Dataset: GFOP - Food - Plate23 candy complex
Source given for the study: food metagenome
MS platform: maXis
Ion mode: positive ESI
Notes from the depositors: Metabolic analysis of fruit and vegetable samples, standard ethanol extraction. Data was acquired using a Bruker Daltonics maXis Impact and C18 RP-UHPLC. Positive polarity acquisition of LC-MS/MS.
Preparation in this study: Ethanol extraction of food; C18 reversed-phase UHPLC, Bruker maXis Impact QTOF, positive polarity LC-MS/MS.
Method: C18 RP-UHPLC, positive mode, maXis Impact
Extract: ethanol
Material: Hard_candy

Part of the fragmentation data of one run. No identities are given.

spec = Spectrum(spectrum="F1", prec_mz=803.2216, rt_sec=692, mz_values=[365.158,366.161,379.173,393.188,409.262,467.806,525.350,554.374,639.493,640.500,799.565,800.548,801.577,803.223], intensity_values=[14,5,18,5,6,7,7,7,41,11,5,5,5,100])

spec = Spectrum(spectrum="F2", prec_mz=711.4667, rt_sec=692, mz_values=[307.264,309.280,310.284,639.502,640.502,641.506,709.445,711.465], intensity_values=[9,8,3,5,28,9,3,100])

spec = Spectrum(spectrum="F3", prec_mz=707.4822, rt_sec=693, mz_values=[307.265,309.277,365.095,639.496,640.501,641.502,663.465,666.780,705.528,705.802], intensity_values=[13,15,6,100,43,8,4,5,6,6])

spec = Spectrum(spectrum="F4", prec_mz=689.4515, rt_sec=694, mz_values=[135.110,307.259,309.275,310.273,686.441,686.791,687.442,687.505,689.453], intensity_values=[3,5,10,3,8,3,4,4,100])

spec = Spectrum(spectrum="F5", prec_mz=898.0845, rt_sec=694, mz_values=[265.248,309.278,310.281,481.263,525.284,639.493,853.572,863.065,895.101,898.085], intensity_values=[2,25,7,2,2,2,2,2,2,100])

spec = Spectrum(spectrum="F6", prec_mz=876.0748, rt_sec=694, mz_values=[265.248,309.278,310.282,365.105,639.495,640.501,809.510,873.080,873.574,873.627,874.090,876.070], intensity_values=[2,19,6,2,7,2,2,2,3,6,2,100])

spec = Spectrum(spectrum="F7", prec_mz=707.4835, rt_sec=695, mz_values=[307.260,309.276,365.105,639.496,640.499,641.502,669.445,705.469,705.528,705.791], intensity_values=[5,12,7,100,40,9,9,8,8,5])

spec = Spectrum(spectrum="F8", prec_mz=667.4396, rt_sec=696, mz_values=[309.276,365.101,533.323,591.370,651.769,652.099,667.439], intensity_values=[6,4,3,3,4,3,100])

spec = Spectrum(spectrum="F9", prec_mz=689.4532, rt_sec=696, mz_values=[307.263,309.279,591.406,647.467,686.446,687.447,689.452], intensity_values=[10,20,13,8,28,13,100])

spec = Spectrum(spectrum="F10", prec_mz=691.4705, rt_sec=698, mz_values=[158.962,307.264,308.266,309.277,365.106,666.768,689.453,689.952,691.469], intensity_values=[4,5,4,8,5,5,36,22,100])

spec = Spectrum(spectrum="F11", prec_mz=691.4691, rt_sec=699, mz_values=[307.263,309.269,365.101,688.430,689.453,689.542,689.954,691.469], intensity_values=[8,7,6,4,29,7,19,100])

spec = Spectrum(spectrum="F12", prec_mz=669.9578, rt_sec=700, mz_values=[307.257,309.273,365.110,651.441,666.769,667.106,667.444,667.779,667.950,668.110,668.446,669.954], intensity_values=[6,7,5,6,46,65,58,36,15,17,16,100])

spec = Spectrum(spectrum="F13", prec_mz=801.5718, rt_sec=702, mz_values=[117.089,380.244,409.264,438.289,447.291,467.314,467.805,496.330,505.340,525.349,583.401,583.894,613.415,799.609], intensity_values=[37,42,55,82,47,38,72,65,43,75,33,36,31,100])

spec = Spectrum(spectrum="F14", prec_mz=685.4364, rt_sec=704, mz_values=[609.399,685.436], intensity_values=[1,100])

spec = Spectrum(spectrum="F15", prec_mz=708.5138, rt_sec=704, mz_values=[439.203,440.208,495.266,496.271,551.330,552.334,553.334,607.391,608.397,609.403,663.454,664.456,665.462,705.462], intensity_values=[10,5,67,19,94,32,9,100,38,6,84,49,8,4])

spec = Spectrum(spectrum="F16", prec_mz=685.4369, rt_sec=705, mz_values=[685.437], intensity_values=[100])

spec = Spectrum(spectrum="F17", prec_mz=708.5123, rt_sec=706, mz_values=[439.202,440.210,495.267,496.269,497.271,551.328,552.333,553.336,607.391,608.393,609.402,663.455,664.458,665.463], intensity_values=[9,5,60,21,4,100,32,6,93,43,7,76,37,9])

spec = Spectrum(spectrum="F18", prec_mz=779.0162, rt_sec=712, mz_values=[309.278,310.283,365.109,744.003,775.211,775.553,775.871,776.031,776.227,779.015], intensity_values=[34,9,4,3,5,8,4,3,3,100])

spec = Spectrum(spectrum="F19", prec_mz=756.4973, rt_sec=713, mz_values=[265.256,309.280,310.283,721.480,754.027,754.522,756.501], intensity_values=[2,26,9,2,2,2,100])

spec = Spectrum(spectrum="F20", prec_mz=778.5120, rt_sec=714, mz_values=[309.278,310.284,311.286,365.108,774.885,775.220,775.555,775.891,776.038,778.516], intensity_values=[43,4,4,3,7,13,17,6,5,100])

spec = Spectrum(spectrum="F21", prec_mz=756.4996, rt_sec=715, mz_values=[265.249,309.278,310.282,754.022,754.507,756.501], intensity_values=[2,25,5,2,2,100])

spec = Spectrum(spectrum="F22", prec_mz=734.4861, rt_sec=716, mz_values=[309.277,310.283,365.094,732.004,734.487], intensity_values=[21,5,1,2,100])

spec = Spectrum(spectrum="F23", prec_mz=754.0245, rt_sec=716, mz_values=[309.278,310.282,615.503,616.494,751.537], intensity_values=[100,32,24,11,7])

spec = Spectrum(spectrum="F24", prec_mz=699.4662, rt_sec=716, mz_values=[163.149,283.261,309.281,365.099,697.533,699.468], intensity_values=[4,10,12,6,9,100])

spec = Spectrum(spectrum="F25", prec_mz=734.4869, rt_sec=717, mz_values=[135.114,309.278,310.279,311.289,615.496,731.998,734.486], intensity_values=[1,20,5,1,2,1,100])

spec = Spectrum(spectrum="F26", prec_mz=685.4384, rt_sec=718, mz_values=[309.278,325.205,615.496,616.499,617.498,618.502,683.435,685.434], intensity_values=[5,4,97,38,12,3,5,100])

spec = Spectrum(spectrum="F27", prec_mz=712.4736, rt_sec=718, mz_values=[135.115,309.279,310.280,479.247,608.398,641.510,642.521,643.526,664.453,677.956,712.472], intensity_values=[1,21,5,1,1,7,3,1,1,1,100])

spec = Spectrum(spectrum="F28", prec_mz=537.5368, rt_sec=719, mz_values=[281.295,282.279,283.281,299.305,300.309,310.316,381.803,537.531], intensity_values=[13,100,24,19,5,3,2,3])

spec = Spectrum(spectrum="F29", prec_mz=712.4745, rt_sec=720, mz_values=[309.278,310.280,552.332,608.392,641.514,642.516,643.520,712.473], intensity_values=[24,3,2,2,28,13,3,100])

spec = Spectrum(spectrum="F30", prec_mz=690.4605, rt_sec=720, mz_values=[309.279,310.280,365.110,551.397,686.801,687.130,687.452,688.478,690.462], intensity_values=[16,4,2,1,3,2,7,2,100])

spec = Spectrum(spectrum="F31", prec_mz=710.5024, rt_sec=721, mz_values=[90.975,309.278,310.281,327.229,607.394,608.393,641.512,642.516,643.515,663.453,664.457,706.791,707.448], intensity_values=[3,44,8,3,6,4,100,35,16,8,4,4,4])

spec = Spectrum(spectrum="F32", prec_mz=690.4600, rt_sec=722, mz_values=[135.116,309.279,310.283,477.234,655.443,686.442,686.790,687.113,687.144,687.443,690.460], intensity_values=[1,18,4,1,1,1,1,1,1,3,100])

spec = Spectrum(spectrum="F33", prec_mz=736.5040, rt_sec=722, mz_values=[291.273,309.278,310.287,365.099,681.508,734.483,734.586,734.984,736.503], intensity_values=[2,26,7,2,2,28,2,18,100])

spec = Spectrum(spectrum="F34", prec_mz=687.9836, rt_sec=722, mz_values=[121.104,135.117,309.277,310.280,551.375,685.436,686.118,686.442], intensity_values=[5,9,70,15,5,100,9,70])

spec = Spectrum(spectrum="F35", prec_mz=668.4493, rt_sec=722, mz_values=[283.266,309.279,310.282,311.293,666.424,668.447], intensity_values=[2,12,3,2,2,100])

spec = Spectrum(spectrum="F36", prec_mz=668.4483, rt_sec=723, mz_values=[309.278,310.282,311.292,666.779,668.447], intensity_values=[11,3,1,2,100])

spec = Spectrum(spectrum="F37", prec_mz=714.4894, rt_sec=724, mz_values=[309.280,310.282,643.520,711.430,711.570,712.472,712.977,714.488], intensity_values=[18,8,2,2,3,18,16,100])

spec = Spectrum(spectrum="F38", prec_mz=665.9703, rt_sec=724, mz_values=[265.242,309.278,310.280,311.289,662.538,663.461], intensity_values=[9,100,41,12,23,10])

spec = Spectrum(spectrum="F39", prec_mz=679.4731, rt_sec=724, mz_values=[283.265,309.278,310.282,495.265,551.323,615.493,616.500,663.450,677.459,677.945,679.470], intensity_values=[12,16,5,8,7,35,9,5,15,7,100])

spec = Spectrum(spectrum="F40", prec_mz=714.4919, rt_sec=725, mz_values=[309.278,310.281,711.127,711.435,711.572,712.475,712.575,712.974,714.491], intensity_values=[21,5,1,2,5,15,2,15,100])

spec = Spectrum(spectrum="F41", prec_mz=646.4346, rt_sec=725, mz_values=[309.278,646.435], intensity_values=[9,100])

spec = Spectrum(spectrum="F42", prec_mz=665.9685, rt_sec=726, mz_values=[309.281,310.280,664.464], intensity_values=[100,26,17])

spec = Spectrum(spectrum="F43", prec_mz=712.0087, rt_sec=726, mz_values=[265.246,309.275,310.281,641.509,642.516,643.515,664.458], intensity_values=[7,84,15,100,50,16,8])

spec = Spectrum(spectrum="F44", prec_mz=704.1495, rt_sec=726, mz_values=[365.107,365.225,481.307,533.338,551.341,641.510,668.449,668.941,690.130,701.532,701.964,702.485], intensity_values=[30,22,21,28,21,100,22,31,36,42,21,33])

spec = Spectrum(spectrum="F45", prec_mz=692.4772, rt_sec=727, mz_values=[309.278,310.280,690.458,690.964,692.475], intensity_values=[25,5,15,8,100])

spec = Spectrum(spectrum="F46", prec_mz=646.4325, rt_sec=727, mz_values=[309.277,310.285,643.531,646.434], intensity_values=[7,4,3,100])

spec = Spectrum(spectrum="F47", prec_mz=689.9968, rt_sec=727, mz_values=[121.097,309.277,310.280,437.232,686.443,686.787,687.444], intensity_values=[6,100,28,6,17,8,7])

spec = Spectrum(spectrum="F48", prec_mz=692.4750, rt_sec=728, mz_values=[309.278,310.283,690.461,690.959,692.475], intensity_values=[21,6,10,9,100])

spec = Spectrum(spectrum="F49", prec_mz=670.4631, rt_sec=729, mz_values=[265.248,309.278,310.280,311.291,349.174,667.376,667.548,668.454,668.946,670.463], intensity_values=[2,14,5,1,1,2,2,10,6,100])

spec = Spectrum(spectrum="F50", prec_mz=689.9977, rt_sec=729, mz_values=[309.278,310.279,686.446,687.444], intensity_values=[100,34,79,54])

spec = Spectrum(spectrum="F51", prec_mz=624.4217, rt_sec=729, mz_values=[455.985,477.977,540.006,558.011,621.950,622.028,622.410,622.681,624.421], intensity_values=[5,4,12,8,4,100,5,10,53])

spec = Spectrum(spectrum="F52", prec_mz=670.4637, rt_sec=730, mz_values=[97.099,309.276,310.283,311.293,667.419,667.548,668.449,668.554,668.946,670.464], intensity_values=[1,13,6,1,2,5,8,2,5,100])

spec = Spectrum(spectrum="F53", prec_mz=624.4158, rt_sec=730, mz_values=[415.975,477.993,540.009,558.012,622.028,622.427,622.684,624.423], intensity_values=[6,5,15,8,100,4,6,25])

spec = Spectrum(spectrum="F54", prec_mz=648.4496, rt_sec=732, mz_values=[309.279,481.275,646.437,646.932,648.451], intensity_values=[11,2,6,5,100])

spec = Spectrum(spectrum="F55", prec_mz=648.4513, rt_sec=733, mz_values=[309.279,310.285,646.436,646.940,648.451], intensity_values=[8,3,5,7,100])

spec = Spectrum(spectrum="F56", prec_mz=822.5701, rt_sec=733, mz_values=[351.727,380.245,409.269,438.281,447.293,467.307,467.818,496.329,525.357,554.370,583.383,583.896,737.504,822.569], intensity_values=[5,6,7,7,5,9,7,9,8,15,5,8,5,100])

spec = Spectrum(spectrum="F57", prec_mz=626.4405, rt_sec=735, mz_values=[309.277,622.920,623.028,623.176,623.377,623.524,624.019,626.435], intensity_values=[11,7,18,6,8,10,6,100])

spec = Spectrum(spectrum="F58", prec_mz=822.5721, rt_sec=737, mz_values=[175.131,380.242,409.263,438.284,496.334,505.332,525.349,525.857,554.869,583.899,612.398,641.439,795.552,822.568], intensity_values=[3,3,3,6,5,3,4,4,5,4,3,3,4,100])

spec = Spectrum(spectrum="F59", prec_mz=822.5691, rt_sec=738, mz_values=[351.225,380.251,389.250,409.269,409.763,438.284,467.309,496.329,525.348,525.847,583.387,679.457,737.497,822.566], intensity_values=[3,5,3,4,4,3,4,4,7,4,4,4,3,100])

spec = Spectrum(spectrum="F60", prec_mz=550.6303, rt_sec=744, mz_values=[550.544,550.628], intensity_values=[5,100])

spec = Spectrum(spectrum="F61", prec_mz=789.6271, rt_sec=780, mz_values=[505.352,787.607,789.621], intensity_values=[4,34,100])

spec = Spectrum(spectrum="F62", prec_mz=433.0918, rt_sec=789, mz_values=[90.976,158.963,184.890,185.040,203.051,204.055,226.950,267.045,365.047,365.105,366.108], intensity_values=[8,8,4,20,54,2,6,8,3,100,13])
